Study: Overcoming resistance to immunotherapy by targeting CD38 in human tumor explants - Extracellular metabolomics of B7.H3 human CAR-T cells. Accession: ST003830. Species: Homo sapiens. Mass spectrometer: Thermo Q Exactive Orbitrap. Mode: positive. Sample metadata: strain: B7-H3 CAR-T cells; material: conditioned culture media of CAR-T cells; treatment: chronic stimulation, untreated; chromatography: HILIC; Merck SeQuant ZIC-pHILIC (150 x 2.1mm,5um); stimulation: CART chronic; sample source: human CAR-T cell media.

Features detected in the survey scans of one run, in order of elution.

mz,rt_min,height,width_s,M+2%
546.804,18.02,1.4e6,10,-
564.840,18.02,1.3e6,10,-
692.785,18.02,1.3e6,10,-
714.767,18.02,1.0e6,10,-
674.748,18.02,8.9e5,9,-
754.785,18.02,8.2e5,9,-
798.749,18.02,6.3e5,9,-
776.767,18.02,5.5e5,7,-
758.730,18.02,4.3e5,7,-
746.798,18.02,3.6e5,7,-
440.839,18.04,3.4e6,11,-
568.785,18.04,3.1e6,9,-
502.839,18.04,2.1e6,11,-
524.821,18.04,2.0e6,10,-
542.858,18.04,1.7e6,10,-
648.822,18.04,1.6e6,10,-
670.804,18.04,1.5e6,9,-
586.822,18.04,1.5e6,11,-
608.777,18.04,1.3e6,10,-
630.785,18.04,1.3e6,10,-
652.767,18.04,1.1e6,9,-
374.867,18.04,9.4e5,14,-
732.804,18.04,8.4e5,11,-
838.767,18.04,7.7e5,8,-
816.786,18.04,6.8e5,9,-
736.750,18.04,6.8e5,8,-
820.731,18.04,6.3e5,9,-
922.750,18.04,6.0e5,8,-
710.822,18.04,5.0e5,10,-
900.767,18.04,4.7e5,9,-
180.964,18.04,4.2e5,18,-
626.839,18.04,3.9e5,11,-
94.930,18.06,2.0e6,5,-
330.877,18.06,1.3e6,10,-
608.803,18.06,1.3e6,11,-
436.841,18.06,1.1e6,10,-
144.921,18.06,7.4e5,5,-
690.722,18.06,5.1e5,8,-
752.721,18.06,3.8e5,8,-
224.912,18.08,3.0e6,12,-
268.902,18.08,2.8e6,12,-
480.857,18.08,1.8e6,10,-
584.759,18.08,1.4e6,9,-
228.910,18.08,9.1e5,12,-
562.777,18.08,6.8e5,9,-
624.750,18.08,6.1e5,10,-
646.759,18.08,5.3e5,10,-
668.741,18.08,5.3e5,8,-
480.792,18.08,4.7e5,8,-
854.740,18.08,3.6e5,6,-
226.910,18.08,3.4e5,10,-
478.794,18.10,3.1e6,10,-
312.892,18.10,1.8e6,12,-
518.787,18.10,1.4e6,10,-
558.831,18.10,8.8e5,14,-
686.777,18.10,8.8e5,9,-
540.795,18.10,8.5e5,9,-
580.813,18.10,8.2e5,8,-
624.776,18.10,7.5e5,8,-
708.759,18.10,5.7e5,9,-
748.777,18.10,5.4e5,8,-
618.768,18.10,4.4e5,12,-
730.742,18.10,4.3e5,9,-
832.759,18.10,3.9e5,10,-
350.848,18.12,2.6e6,12,13
434.830,18.12,1.7e6,8,-
456.812,18.12,1.5e6,8,-
518.813,18.12,1.0e6,8,-
496.831,18.12,9.3e5,9,-
602.795,18.12,7.9e5,9,-
664.795,18.12,6.6e5,8,-
556.768,18.12,4.8e5,12,-
640.750,18.12,4.3e5,6,-
770.759,18.12,4.1e5,8,-
724.733,18.12,3.4e5,10,-
662.732,18.12,3.4e5,10,-
428.796,18.14,2.2e6,12,-
494.769,18.14,1.9e6,10,-
144.923,18.14,9.4e5,6,-
284.876,18.14,8.2e5,14,-
600.733,18.14,7.9e5,9,-
472.787,18.14,7.6e5,12,-
534.761,18.14,7.3e5,10,-
328.866,18.14,7.0e5,14,-
240.886,18.14,5.6e5,15,-
702.751,18.14,5.4e5,9,-
534.786,18.14,4.9e5,12,-
596.787,18.14,4.9e5,12,-
346.851,18.14,4.6e5,13,-
578.750,18.14,4.3e5,10,-
680.768,18.14,4.0e5,6,-
430.794,18.16,5.2e5,9,-
496.767,18.16,5.0e5,10,-
244.884,18.16,4.3e5,15,-
594.725,18.16,3.9e5,10,-
80.954,18.18,8.7e5,17,-
216.868,18.20,2.2e6,13,-
550.735,18.20,3.6e5,12,-
118.086,18.22,3.0e6,21,-
338.806,18.22,1.7e6,12,-
366.822,18.22,1.3e6,13,-
404.778,18.22,1.2e6,12,-
324.830,18.22,1.1e6,13,-
444.771,18.22,9.0e5,13,-
510.743,18.22,8.9e5,13,-
450.805,18.22,8.5e5,14,-
390.802,18.22,7.4e5,14,-
382.796,18.22,6.2e5,12,-
512.805,18.22,6.0e5,12,-
466.779,18.22,5.0e5,9,-
574.805,18.22,4.8e5,13,-
428.821,18.22,4.6e5,12,-
218.866,18.22,4.5e5,13,-
488.761,18.22,4.4e5,9,-
526.717,18.22,4.4e5,10,-
340.804,18.22,4.0e5,16,-
616.706,18.22,3.9e5,12,-
260.858,18.22,3.6e5,9,-
406.776,18.22,3.5e5,12,-
344.840,18.22,3.5e5,13,-
528.780,18.22,3.3e5,8,-
124.087,18.24,2.4e6,5,-
263.146,18.24,8.9e5,5,-
298.813,18.27,2.0e6,15,-
128.071,18.29,2.0e6,30,-
96.928,18.29,1.1e6,13,-
300.811,18.29,5.7e5,16,-
420.752,18.29,3.7e5,16,-
354.780,18.29,3.3e5,15,-
210.089,18.39,4.4e5,34,-
250.051,18.41,2.4e6,35,8
147.076,18.45,5.2e5,15,-
105.042,18.47,3.4e5,10,-
360.170,18.51,8.4e5,19,-
128.071,18.55,2.1e6,101,-
171.113,18.55,2.0e6,20,-
130.050,18.57,5.2e5,7,-
132.077,18.57,3.9e5,5,-
544.247,18.61,3.7e5,67,-
356.856,18.67,5.8e5,24,-
396.849,18.69,4.0e5,24,-
274.910,18.85,1.1e6,49,-
340.882,18.85,5.6e5,36,-
234.918,18.87,1.4e6,59,-
168.946,18.87,6.0e5,73,-
130.159,18.89,1.7e6,101,-
124.087,18.93,2.4e6,5,-
88.076,19.13,8.9e5,101,-
158.154,19.19,4.4e5,101,-
234.077,19.21,1.6e6,55,-
290.124,19.21,1.5e6,91,-
685.282,19.21,1.4e6,28,-
344.146,19.21,1.1e6,30,-
448.689,19.21,3.9e5,24,-
510.199,19.21,3.2e5,30,-
263.146,19.25,7.9e5,72,-
214.091,19.27,6.7e5,65,-
74.097,19.27,5.9e5,100,-
686.285,19.27,3.7e5,29,-
176.092,19.33,8.4e5,49,-
125.071,19.33,4.4e5,101,-
228.196,19.33,4.4e5,92,-
327.651,19.33,3.4e5,85,-
187.225,19.35,5.1e5,123,-
600.284,19.37,4.1e5,65,-
116.071,19.41,4.7e5,101,-
391.284,19.45,1.1e6,127,-
152.047,19.49,5.9e5,92,-
176.122,19.49,4.5e5,88,-
272.113,19.49,3.4e5,92,-
109.101,19.49,3.4e5,92,-
222.108,19.53,1.4e6,22,-
296.926,19.65,4.2e5,70,-
202.217,19.67,7.1e5,120,-
126.055,19.67,6.3e5,92,-
172.133,19.71,2.1e6,92,-
300.645,19.71,9.8e5,65,-
164.067,19.71,4.4e5,90,-
168.138,19.71,4.2e5,92,-
119.040,19.79,5.8e5,65,-
239.139,19.81,1.4e6,91,-
123.040,19.85,7.8e5,91,16
291.640,19.89,1.9e6,65,-
132.066,19.89,5.7e5,92,-
190.108,19.89,3.9e5,91,-
374.904,19.95,6.3e5,54,-
377.665,19.99,1.0e6,20,-
